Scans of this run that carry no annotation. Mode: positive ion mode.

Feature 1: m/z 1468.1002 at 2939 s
mass = [98.9837, 104.1065, 124.9992, 184.0722, 185.0758, 186.0765, 187.0802, 198.0872, 733.5502, 734.5557, 735.5582];
y = [13, 10, 43, 999, 220, 110, 12, 12, 13, 17, 12];

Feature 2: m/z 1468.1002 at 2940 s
mass = [732.6172, 733.6716, 734.6473, 735.6342, 736.6422, 746.7864, 747.6903, 748.6373, 749.6648, 750.6322, 819.7631, 820.7798, 857.7168, 916.8533, 917.6960, 918.7119, 919.7330, 1408.2108, 1409.1790];
y = [280, 706, 999, 745, 279, 42, 91, 136, 123, 39, 14, 12, 10, 25, 71, 59, 26, 14, 64];

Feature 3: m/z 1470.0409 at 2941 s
mass = [118.1519, 124.9988, 177.8083, 184.0721, 185.0756, 186.0764, 187.0804, 216.9898, 336.0840, 343.8015, 399.8970, 484.3550, 598.9598, 611.4871, 723.5188, 838.8921, 1157.2955, 1183.8936, 1184.0770, 1184.3368, 1294.2632, 1297.4474, 1309.1852, 1338.2345, 1459.7595];
y = [20, 50, 20, 999, 244, 164, 43, 20, 19, 21, 21, 22, 22, 23, 24, 21, 49, 20, 25, 34, 26, 94, 20, 22, 37];

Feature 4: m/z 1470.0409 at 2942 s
mass = [664.8722, 706.5945, 708.5749, 720.6387, 722.7350, 732.6470, 733.6975, 734.6273, 735.5963, 736.6769, 737.6371, 738.6691, 746.6787, 747.8302, 748.5261, 749.6469, 750.5291, 751.7644, 764.4867, 777.7081, 778.6011, 830.9337, 834.5807, 918.6844, 919.7706, 920.8013, 975.8721, 1103.1897, 1104.5187, 1116.8290, 1209.0510, 1287.0061, 1339.0059, 1411.1368, 1424.2815, 1452.3029];
y = [27, 230, 24, 54, 30, 350, 311, 888, 794, 999, 315, 257, 43, 41, 101, 317, 116, 48, 411, 35, 25, 43, 31, 60, 43, 65, 59, 68, 118, 93, 28, 42, 27, 75, 23, 90];

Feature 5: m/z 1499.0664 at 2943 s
mass = [692.5262, 706.6888, 732.6323, 733.6698, 734.6581, 735.7014, 746.6642, 747.6403, 748.6188, 755.6855, 764.7758, 765.6844, 766.6118, 767.6654, 780.6582, 781.6755, 792.5640, 793.7606, 819.9001, 822.7889, 836.9706, 916.6454, 949.8157, 950.7885, 968.4004, 1004.1877, 1005.0076, 1005.6500, 1132.2343, 1133.2710, 1146.8357, 1233.1577, 1241.3140, 1354.0271, 1440.0712, 1481.0183];
y = [41, 43, 569, 560, 262, 63, 118, 113, 42, 98, 52, 77, 820, 999, 136, 81, 52, 136, 49, 51, 44, 58, 66, 65, 43, 88, 40, 56, 101, 203, 83, 50, 40, 67, 307, 62];

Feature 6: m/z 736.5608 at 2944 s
mass = [124.9992, 127.0034, 184.0722, 185.0759, 186.0766, 187.0799, 188.0808];
y = [42, 15, 999, 393, 417, 103, 19];

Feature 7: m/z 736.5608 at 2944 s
mass = [184.0182, 185.0099, 186.0483, 187.0286, 188.0573, 480.3804, 498.5810, 499.3900, 612.5724, 677.5756, 718.7111];
y = [999, 444, 476, 128, 30, 11, 10, 11, 12, 24, 13];

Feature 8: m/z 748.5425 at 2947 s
mass = [184.0063, 184.9668, 197.9984, 362.2540, 364.3676, 365.2737, 387.2815, 492.4372, 496.3884, 510.4590, 547.5904, 548.6132, 564.5676, 565.5665, 688.5522, 689.5610, 730.5750, 731.4630];
y = [999, 21, 29, 40, 17, 13, 19, 18, 27, 10, 16, 14, 87, 83, 471, 339, 536, 27];

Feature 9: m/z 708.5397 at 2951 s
mass = [124.9990, 184.0721, 185.0757, 186.0764];
y = [26, 999, 256, 111];

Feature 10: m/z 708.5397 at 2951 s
mass = [183.9754, 184.9758, 185.9920];
y = [999, 364, 150];

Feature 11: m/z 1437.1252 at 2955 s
mass = [703.6073, 704.6808, 705.6713, 706.5602, 719.8009, 730.7581, 732.5994, 733.6674, 734.6732, 746.7448, 888.8676, 915.6705, 916.7499, 917.7487, 1378.3311];
y = [33, 54, 575, 17, 37, 13, 999, 74, 28, 95, 16, 806, 151, 71, 18];

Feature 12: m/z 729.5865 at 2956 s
mass = [184.0908, 545.6797, 546.5439, 588.5618, 669.5443, 670.5544, 671.5653, 711.6860];
y = [999, 12, 44, 23, 69, 442, 12, 136];

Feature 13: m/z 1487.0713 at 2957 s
mass = [549.5184, 550.5410, 571.5509, 572.5016, 573.4388, 695.5248, 696.4987, 697.5243, 705.6139, 706.5877, 707.5471, 720.7401, 732.6003, 733.5688, 746.6279, 747.6328, 748.6420, 754.5760, 755.5581, 756.5525, 757.4088, 770.6205, 782.6053, 783.6300, 784.5033, 791.7717, 796.7054, 797.7383, 867.8015, 889.6940, 915.7717, 939.8119, 965.6555, 966.6595, 1429.1516];
y = [11, 12, 102, 93, 32, 79, 101, 66, 72, 738, 14, 101, 251, 16, 77, 92, 48, 378, 700, 674, 11, 26, 999, 114, 12, 13, 157, 16, 16, 51, 15, 14, 130, 102, 67];

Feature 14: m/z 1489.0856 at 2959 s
mass = [706.6493, 707.6592, 708.6433, 720.7059, 721.7042, 732.6650, 733.6870, 734.6865, 746.6458, 755.6962, 756.6639, 757.6993, 758.6660, 759.6298, 772.7102, 782.6699, 783.6873, 784.6817, 796.7656, 797.6431, 798.7910, 817.7870, 890.7810, 915.7849, 941.8784, 966.7887, 967.8455, 1123.7603, 1431.2189];
y = [95, 156, 79, 13, 30, 967, 50, 16, 109, 21, 58, 78, 999, 20, 150, 77, 239, 151, 13, 36, 27, 18, 10, 45, 67, 20, 30, 11, 78];

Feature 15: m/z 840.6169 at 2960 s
mass = [184.0657, 627.6415, 653.6498, 654.7362, 655.6117, 656.2223, 657.1130, 699.5697, 780.7124, 782.6429, 822.7404];
y = [14, 17, 23, 33, 999, 40, 16, 120, 13, 268, 37];

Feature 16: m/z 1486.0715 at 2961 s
mass = [549.4738, 571.5119, 695.4965, 746.6174, 754.5602, 755.4508, 782.6984, 966.7676];
y = [24, 171, 167, 99, 999, 25, 17, 16];

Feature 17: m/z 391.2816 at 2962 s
mass = [113.0930, 148.9957, 166.9756, 233.2319, 261.0525, 277.2658, 279.1406, 279.9121, 373.3812];
y = [342, 999, 189, 12, 207, 10, 881, 22, 35];

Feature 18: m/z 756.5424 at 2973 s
mass = [184.0234, 571.5649, 572.5486, 573.5641, 695.6113, 696.5946, 697.5144, 698.2770];
y = [178, 33, 148, 160, 75, 902, 999, 46];

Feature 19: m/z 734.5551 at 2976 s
mass = [184.0625, 185.0487, 186.0649];
y = [999, 319, 131];

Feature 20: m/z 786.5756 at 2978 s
mass = [98.9836, 104.1065, 120.9655, 124.9992, 126.0023, 127.0034, 164.0074, 184.0722, 185.0759, 186.0766, 187.0800, 188.0809, 623.4987, 645.4815];
y = [17, 14, 56, 94, 15, 28, 37, 999, 370, 370, 80, 12, 15, 36];

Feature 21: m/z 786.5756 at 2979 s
mass = [183.9819, 185.0063, 185.9932, 186.9771, 187.9575, 478.4448, 499.4354, 500.4632, 526.3795, 530.4206, 645.5560, 646.6158, 663.5790, 726.6407, 727.4666, 743.5021, 744.3921, 768.6154];
y = [961, 430, 391, 90, 23, 10, 16, 10, 14, 13, 750, 14, 79, 12, 94, 999, 30, 20];

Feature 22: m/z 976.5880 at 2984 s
mass = [374.2400, 394.3452, 501.2770, 616.8407, 619.4388, 622.2517, 642.5133, 655.8552, 658.5184, 698.0031, 708.4866, 720.3511, 721.2264, 735.8566, 738.8442, 746.7185, 749.5420, 757.4386, 776.9316, 778.6829, 782.6245, 786.7147, 790.9507, 806.6857, 814.6057, 829.5643, 834.9319, 859.9634, 907.7255, 914.7098, 917.1600, 917.7954, 918.8967, 938.4496, 946.7767, 958.7588];
y = [264, 116, 86, 84, 95, 162, 139, 102, 255, 270, 115, 117, 87, 114, 94, 208, 170, 179, 88, 133, 243, 173, 154, 275, 128, 125, 124, 232, 99, 393, 111, 999, 224, 120, 192, 809];

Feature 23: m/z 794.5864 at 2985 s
mass = [183.9850, 184.9085, 185.9823, 508.4183, 518.4735, 526.3928, 527.4620, 540.3071, 575.6542, 577.5538, 578.2648, 605.6626, 608.4906, 609.7079, 611.3264, 623.7006, 624.6974, 625.6179, 636.4685, 649.9069, 650.6274, 651.6104, 652.5895, 653.5885, 654.5057, 664.5544, 665.8696, 717.5789, 731.6382, 733.5400, 735.5079, 736.5553, 751.5284, 758.4900, 764.3702, 776.5276];
y = [586, 107, 28, 15, 34, 39, 14, 18, 30, 66, 13, 20, 23, 44, 52, 17, 37, 132, 23, 22, 45, 301, 204, 999, 34, 16, 14, 25, 25, 16, 159, 34, 31, 26, 22, 282];

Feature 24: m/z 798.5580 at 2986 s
mass = [183.9616, 185.1110, 198.0646, 385.3262, 414.2804, 415.0252, 478.2958, 496.3744, 542.4503, 613.6177, 614.5574, 615.6136, 657.5410, 698.5828, 738.4952, 739.5428, 780.5625, 781.6061];
y = [789, 15, 23, 41, 220, 10, 48, 39, 18, 95, 107, 101, 37, 14, 418, 433, 999, 56];

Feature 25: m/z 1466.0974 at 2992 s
mass = [732.6660, 733.6300, 734.6121, 735.4338, 746.7501, 747.6646, 748.6686, 915.6964, 916.7448, 917.6719, 1407.1680];
y = [650, 999, 583, 24, 83, 157, 97, 21, 45, 36, 47];

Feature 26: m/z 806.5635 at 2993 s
mass = [184.0243, 496.4260, 550.4470, 621.6195, 622.6000, 623.5707, 665.7786, 745.6248, 746.5811, 747.5555, 748.3424, 788.6406];
y = [989, 18, 18, 21, 140, 54, 11, 77, 999, 401, 17, 17];

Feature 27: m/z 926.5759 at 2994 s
mass = [243.0859, 328.1261, 344.3680, 364.2612, 526.4396, 533.4388, 540.7035, 554.4962, 558.4513, 574.3452, 580.5015, 654.6702, 659.4744, 669.4927, 670.4431, 685.5952, 724.9523, 736.4910, 740.6116, 766.3969, 782.7833, 796.6926, 816.7119, 828.0942, 828.7574, 837.6860, 838.7323, 839.5399, 852.8878, 866.7487, 868.0172, 870.3370, 879.9027, 898.7062, 908.8142, 909.7935];
y = [110, 131, 145, 62, 99, 87, 180, 62, 101, 87, 75, 192, 73, 142, 60, 235, 92, 264, 228, 91, 139, 63, 89, 100, 91, 86, 125, 199, 104, 248, 268, 87, 95, 128, 999, 162];

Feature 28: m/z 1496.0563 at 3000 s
mass = [705.7881, 706.6741, 714.5472, 732.5702, 733.7240, 734.5635, 746.8829, 748.6653, 749.7079, 750.5682, 751.7302, 762.7964, 763.7896, 764.7028, 765.6088, 766.4611, 778.7198, 779.7435, 792.9545, 826.6899, 916.9633, 1109.7915, 1118.0608, 1126.1318, 1130.4393, 1131.4021, 1144.0535, 1229.0280, 1313.3732, 1366.1576, 1369.0686, 1381.2501, 1423.1465, 1437.7133, 1438.3416, 1479.3370];
y = [106, 83, 77, 739, 938, 235, 66, 651, 737, 69, 111, 96, 79, 999, 779, 73, 77, 125, 71, 69, 169, 128, 65, 71, 188, 581, 97, 76, 70, 78, 71, 73, 65, 324, 170, 240];

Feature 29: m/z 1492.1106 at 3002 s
mass = [732.6385, 733.6442, 734.6045, 746.6940, 747.6543, 748.6870, 758.6756, 759.6624, 760.6432, 761.3044, 772.6298, 773.6669, 774.6290, 783.6443, 784.7252, 785.6781, 818.6539, 845.7762, 915.6875, 916.6835, 917.6935, 941.7153, 942.7046, 943.7388, 1432.0419, 1433.1351];
y = [608, 894, 503, 91, 140, 68, 620, 999, 563, 20, 76, 160, 93, 12, 18, 13, 16, 10, 34, 48, 41, 22, 57, 36, 12, 116];

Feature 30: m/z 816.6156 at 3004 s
mass = [184.0034, 629.5958, 630.6226, 631.6021, 632.4148, 675.5902, 676.2152, 756.5034, 757.5951, 758.6390, 797.6614, 798.6421];
y = [79, 28, 32, 290, 13, 999, 34, 42, 25, 146, 12, 57];

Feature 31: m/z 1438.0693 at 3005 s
mass = [705.8247, 706.6267, 707.6304, 708.7274, 720.0281, 720.6840, 721.6401, 732.6405, 733.6517, 734.6747, 746.6738, 747.6471, 792.7172, 817.7706, 818.8374, 856.5582, 889.7821, 890.7174, 915.6997, 916.7036, 917.7244, 1380.1064];
y = [89, 885, 828, 18, 10, 144, 113, 954, 999, 68, 115, 171, 11, 11, 14, 12, 35, 60, 80, 119, 54, 101];

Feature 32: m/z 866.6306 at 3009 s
mass = [184.0528, 526.3250, 528.2500, 554.3376, 604.0604, 609.5333, 610.4333, 635.4131, 648.6069, 650.5547, 653.7761, 655.7224, 679.6957, 681.6791, 689.6882, 691.4900, 698.6063, 709.2198, 725.6587, 736.6997, 740.0448, 749.8110, 754.6467, 755.4934, 765.4489, 768.6865, 790.7585, 792.6740, 806.4779, 807.4808, 808.7715, 823.8325, 830.7031, 832.7505, 848.7108, 849.6870];
y = [56, 12, 12, 12, 21, 20, 22, 13, 16, 13, 12, 23, 11, 999, 14, 24, 12, 15, 93, 11, 13, 12, 16, 15, 11, 33, 24, 20, 74, 119, 169, 14, 20, 16, 171, 13];

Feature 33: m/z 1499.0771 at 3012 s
mass = [497.4373, 568.5273, 717.8276, 732.6251, 733.7277, 734.7423, 739.7424, 740.6334, 741.8325, 746.9506, 747.7316, 749.7338, 750.7139, 755.8665, 758.8926, 759.6963, 765.6743, 766.8163, 767.7050, 781.7362, 782.7407, 783.6669, 809.8458, 810.6487, 852.8424, 889.9015, 898.7819, 906.7430, 916.7443, 924.6698, 965.8350, 1316.1626, 1346.2299, 1369.1488, 1440.1322, 1456.0455];
y = [63, 54, 67, 392, 295, 233, 72, 70, 82, 68, 119, 167, 137, 57, 117, 75, 118, 559, 554, 268, 413, 64, 116, 55, 50, 46, 59, 67, 171, 113, 999, 97, 99, 75, 270, 99];

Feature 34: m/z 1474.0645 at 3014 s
mass = [692.6647, 695.5347, 708.6411, 714.8673, 716.2482, 720.6088, 725.7605, 730.6942, 732.7419, 734.5187, 742.0053, 742.7468, 746.5721, 754.8436, 756.5872, 757.8681, 758.6651, 759.7300, 760.8447, 768.7680, 776.6200, 782.8193, 783.6167, 798.6932, 808.7140, 810.9458, 825.0443, 827.9548, 925.9386, 942.1708, 1316.1024, 1350.2124, 1413.4194, 1415.2120, 1427.3281, 1456.0459];
y = [89, 72, 89, 78, 409, 105, 69, 95, 631, 110, 418, 999, 85, 98, 155, 208, 202, 335, 103, 125, 43, 82, 139, 158, 85, 55, 70, 75, 109, 85, 81, 41, 46, 120, 79, 62];

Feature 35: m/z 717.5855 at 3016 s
mass = [184.0578, 575.5977, 576.6014, 699.6497];
y = [999, 37, 520, 131];

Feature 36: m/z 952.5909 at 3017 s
mass = [292.9564, 328.1187, 331.3782, 346.2104, 353.1730, 385.3662, 443.3303, 493.4650, 534.1290, 560.3502, 568.3323, 574.4583, 583.3898, 605.3094, 610.6451, 636.3062, 647.5428, 652.9230, 672.3965, 694.4607, 700.7283, 710.3879, 732.8160, 750.5735, 767.6467, 777.6479, 808.9799, 829.8428, 834.6022, 893.0291, 916.6636, 917.6427, 920.9983, 923.3292, 934.7996, 935.8142];
y = [119, 241, 130, 161, 274, 106, 143, 264, 149, 116, 593, 170, 177, 261, 155, 169, 151, 145, 209, 126, 293, 196, 464, 176, 129, 276, 185, 183, 295, 292, 165, 226, 107, 412, 999, 209];

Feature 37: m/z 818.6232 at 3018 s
mass = [184.0416, 184.9111, 429.2955, 563.7686, 599.7770, 605.7350, 607.5826, 631.8358, 632.6320, 633.6578, 634.4883, 635.5985, 636.9360, 649.6088, 674.5269, 675.6611, 676.6672, 677.6187, 678.4685, 690.5222, 716.6592, 720.6714, 721.6489, 741.4189, 747.6792, 755.5791, 756.6536, 758.6169, 759.6462, 760.6926, 774.0426, 774.9475, 780.8198, 786.8464, 800.6349, 801.5746];
y = [414, 22, 24, 15, 15, 23, 17, 25, 34, 662, 34, 31, 15, 114, 17, 28, 82, 837, 15, 20, 16, 30, 17, 33, 131, 18, 18, 101, 213, 999, 17, 30, 39, 18, 248, 62];

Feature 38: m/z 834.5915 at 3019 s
mass = [184.0279, 185.0244, 207.0067, 207.8969, 355.1937, 357.0708, 446.4107, 520.4109, 627.6982, 628.7594, 649.6077, 650.6270, 651.6834, 747.6714, 773.6486, 774.5934, 775.6118, 815.8735, 816.6661];
y = [999, 37, 30, 12, 22, 17, 24, 15, 32, 20, 198, 23, 14, 40, 33, 116, 45, 19, 59];

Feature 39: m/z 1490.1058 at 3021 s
mass = [732.6101, 733.3011, 746.6385, 758.6283, 759.5884, 772.6290, 843.7034, 915.6604, 941.7030, 1431.2466];
y = [942, 49, 131, 999, 24, 157, 13, 55, 74, 52];

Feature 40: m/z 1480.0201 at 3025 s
mass = [599.5225, 720.6052, 721.7393, 722.6403, 730.6702, 732.6281, 734.6194, 735.7177, 736.6230, 740.6036, 746.8127, 747.7977, 748.6680, 749.5294, 758.6511, 759.6544, 760.6547, 761.9233, 762.6279, 772.6833, 773.7731, 774.6398, 805.5740, 806.9961, 807.7456, 846.7437, 905.7687, 915.8467, 931.6433, 942.6534, 943.7377, 957.9451, 1297.2950, 1329.2061, 1421.0802, 1422.0698];
y = [39, 750, 830, 689, 52, 731, 72, 156, 54, 68, 173, 85, 982, 39, 632, 999, 868, 34, 85, 27, 222, 86, 32, 35, 34, 25, 62, 26, 55, 116, 42, 26, 32, 25, 323, 28];

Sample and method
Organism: Mus musculus
MS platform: LTQ Orbitrap Velos Pro
Preparation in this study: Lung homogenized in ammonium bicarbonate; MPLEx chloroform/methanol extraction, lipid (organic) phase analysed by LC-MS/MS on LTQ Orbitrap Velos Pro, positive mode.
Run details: time: 4 days; method: lipidomics LC-MS/MS positive mode, LTQ Orbitrap Velos Pro; material: lung
Title: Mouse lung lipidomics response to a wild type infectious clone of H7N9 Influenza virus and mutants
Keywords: omics, lipidomics, H7N9
Accession: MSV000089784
